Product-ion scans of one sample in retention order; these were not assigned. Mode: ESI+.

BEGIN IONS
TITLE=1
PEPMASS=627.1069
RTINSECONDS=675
380.2466 118
417.2492 178
447.2874 173
542.0096 117
624.0347 999
624.3827 257
625.0308 215
625.2940 155
625.4012 117
END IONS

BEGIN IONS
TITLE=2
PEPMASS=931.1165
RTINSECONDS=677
87.0431 24
99.0780 26
115.0771 18
117.0903 24
157.1234 30
175.1349 21
447.2936 20
475.2821 24
533.3340 37
589.3583 18
591.3578 22
592.3804 18
649.4099 40
679.4583 19
707.4509 39
765.4982 20
766.5049 19
795.5519 18
823.5485 24
881.5889 22
907.6339 23
908.1110 19
928.6352 48
929.1509 41
931.1205 999
END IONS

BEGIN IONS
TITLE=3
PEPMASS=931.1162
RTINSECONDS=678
87.0437 25
99.0805 26
115.0753 16
417.2397 24
475.2841 52
533.3307 31
534.3271 23
591.3832 19
649.4169 31
650.4197 18
707.4517 27
765.4888 19
765.5231 28
823.5435 34
881.5970 17
882.5652 18
928.1592 20
928.6421 27
929.1390 27
931.1199 999
END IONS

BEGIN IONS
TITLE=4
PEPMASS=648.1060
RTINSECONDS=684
409.2691 52
648.1060 999
END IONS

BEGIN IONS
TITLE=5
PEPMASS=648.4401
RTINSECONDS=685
117.0922 25
389.2502 40
409.2632 40
621.4243 31
648.4399 999
END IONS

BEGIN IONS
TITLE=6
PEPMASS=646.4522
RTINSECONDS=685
409.2690 984
438.2861 689
447.2893 613
525.3416 636
563.3795 999
621.4218 659
632.0944 893
END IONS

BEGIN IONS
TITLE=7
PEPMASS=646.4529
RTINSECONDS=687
389.2413 843
408.2662 588
409.2626 765
438.2853 999
467.3085 872
496.3200 652
496.8370 638
563.3839 921
621.4156 879
632.4222 581
END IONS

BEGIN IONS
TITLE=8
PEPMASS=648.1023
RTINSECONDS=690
99.0826 16
371.2358 14
423.2690 16
438.7851 21
447.2909 44
448.2962 14
467.3135 15
505.3396 14
621.4229 38
632.0829 23
632.4187 30
632.7522 18
648.1050 999
END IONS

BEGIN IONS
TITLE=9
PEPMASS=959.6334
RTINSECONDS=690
87.0423 33
475.2799 32
533.3287 44
591.3694 32
707.4575 43
737.5043 34
765.5125 37
823.5463 32
881.5714 33
939.6052 29
957.1608 49
957.6740 33
959.6411 999
END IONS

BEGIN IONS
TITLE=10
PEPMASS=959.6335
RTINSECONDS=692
87.0451 41
229.1472 29
261.1668 29
417.2488 34
475.2973 28
533.3323 32
591.3777 35
592.3735 25
649.4153 72
707.4504 29
765.5027 36
766.5123 25
823.5399 60
881.5654 35
957.1672 29
959.6399 999
END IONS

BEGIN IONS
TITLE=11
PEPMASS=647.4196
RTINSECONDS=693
176.0699 99
496.3255 73
647.4224 999
END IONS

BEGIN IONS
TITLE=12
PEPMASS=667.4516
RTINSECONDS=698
666.7711 468
667.1047 524
667.3206 45
667.4492 999
667.7859 918
END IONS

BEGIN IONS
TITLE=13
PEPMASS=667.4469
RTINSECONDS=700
176.0624 32
417.2459 51
467.3068 47
475.2883 26
651.4554 26
651.7854 35
667.4474 999
END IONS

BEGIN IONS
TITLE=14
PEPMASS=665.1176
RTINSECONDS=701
186.1210 668
417.2522 620
505.3329 686
525.3554 567
651.4388 804
651.7658 839
652.1036 999
663.4758 479
END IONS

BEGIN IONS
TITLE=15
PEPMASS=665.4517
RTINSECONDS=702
351.2243 380
409.2726 643
423.2684 434
438.2869 736
452.2846 443
467.3114 429
467.8061 482
475.2821 507
481.3093 799
621.4227 517
651.4353 999
651.7681 848
652.1214 385
652.4327 390
663.4581 702
END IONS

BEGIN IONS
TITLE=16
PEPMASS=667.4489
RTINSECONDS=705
117.0901 21
157.1065 18
176.0662 19
389.2527 31
409.2610 12
417.2541 23
438.2885 27
447.2929 23
448.2896 13
452.7761 13
467.3053 21
475.2854 17
481.3063 12
496.8311 14
505.3345 16
533.3312 21
564.3668 13
621.4148 25
649.4154 14
651.4330 15
651.7728 33
652.0940 18
652.4367 17
667.4490 999
END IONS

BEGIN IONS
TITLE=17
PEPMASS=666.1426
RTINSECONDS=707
135.0028 661
176.0660 388
409.2608 437
438.2880 512
448.2943 422
495.2556 452
505.3333 999
563.3897 437
591.3752 447
651.4324 611
651.7736 910
END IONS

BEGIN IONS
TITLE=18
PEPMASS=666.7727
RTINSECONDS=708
389.2538 85
423.2717 67
447.2950 98
495.2675 159
496.2741 72
551.3273 170
552.3321 67
607.3839 78
608.3914 126
651.4571 62
651.7766 77
666.7691 999
END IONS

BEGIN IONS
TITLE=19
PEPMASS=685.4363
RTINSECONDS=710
685.4353 999
END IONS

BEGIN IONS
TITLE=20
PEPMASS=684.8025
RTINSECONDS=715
135.0064 444
157.1220 428
423.2743 547
438.7861 390
452.7894 312
475.2910 456
533.3306 415
670.7816 810
671.1048 999
671.7831 395
END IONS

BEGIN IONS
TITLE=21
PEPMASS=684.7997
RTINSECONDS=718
233.1788 451
423.2619 487
438.2821 423
452.2776 649
475.2726 370
481.8138 310
510.3292 375
510.8241 346
559.5076 310
670.7863 350
671.1075 588
671.4480 999
679.4638 379
END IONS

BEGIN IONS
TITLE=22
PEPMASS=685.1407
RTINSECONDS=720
157.1021 500
176.0647 482
313.2041 593
394.2426 458
409.2690 729
438.7917 623
447.2884 500
476.2853 646
496.8362 511
533.3327 564
539.8496 482
559.5170 999
621.4254 582
649.4086 629
661.4517 482
670.7896 476
END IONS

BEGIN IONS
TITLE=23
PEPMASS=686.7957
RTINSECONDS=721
215.1473 25
409.2698 28
429.2846 32
438.2850 20
452.2874 23
467.3116 22
467.8123 19
496.3359 31
505.3352 23
510.3264 20
554.8831 19
559.5183 31
563.3780 18
670.7741 19
671.1208 49
679.4623 26
683.4514 24
686.7979 999
END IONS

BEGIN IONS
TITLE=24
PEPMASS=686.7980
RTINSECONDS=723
158.9621 20
176.0654 20
389.2521 18
409.2629 15
438.2859 15
447.2911 28
525.3504 16
621.4256 18
671.1244 46
679.4566 22
683.4601 17
684.4371 18
686.7972 999
END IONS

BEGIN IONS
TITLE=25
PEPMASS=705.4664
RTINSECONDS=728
423.2659 56
686.7986 89
690.1239 74
690.4561 60
705.4645 999
END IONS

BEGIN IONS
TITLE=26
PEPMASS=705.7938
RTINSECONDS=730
475.2855 25
510.8257 26
649.4090 30
687.1257 45
690.1292 74
690.4653 38
690.8198 28
705.7993 999
END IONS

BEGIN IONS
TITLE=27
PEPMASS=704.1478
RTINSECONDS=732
423.2619 353
539.3499 357
591.3773 327
649.4138 571
690.1267 504
690.4553 999
690.7928 416
END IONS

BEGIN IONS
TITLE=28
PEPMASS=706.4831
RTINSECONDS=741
409.2709 29
496.8322 30
510.8289 26
706.4815 999
END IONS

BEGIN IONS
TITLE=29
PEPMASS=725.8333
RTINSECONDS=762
135.0028 51
380.2374 62
467.3024 56
685.4356 128
725.8314 999
END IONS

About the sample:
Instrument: maXis
Study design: Untargeted metabolomics of a wide range of commercial cheeses from the Global FoodOmics project, extracted with ethanol. The design compares cheese types and styles, with blanks and standards as controls.
Run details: run type: blank; method: C18 RP-UHPLC, positive, maXis Impact
Dataset: GFOP - Food - Plate7 cheese
Repository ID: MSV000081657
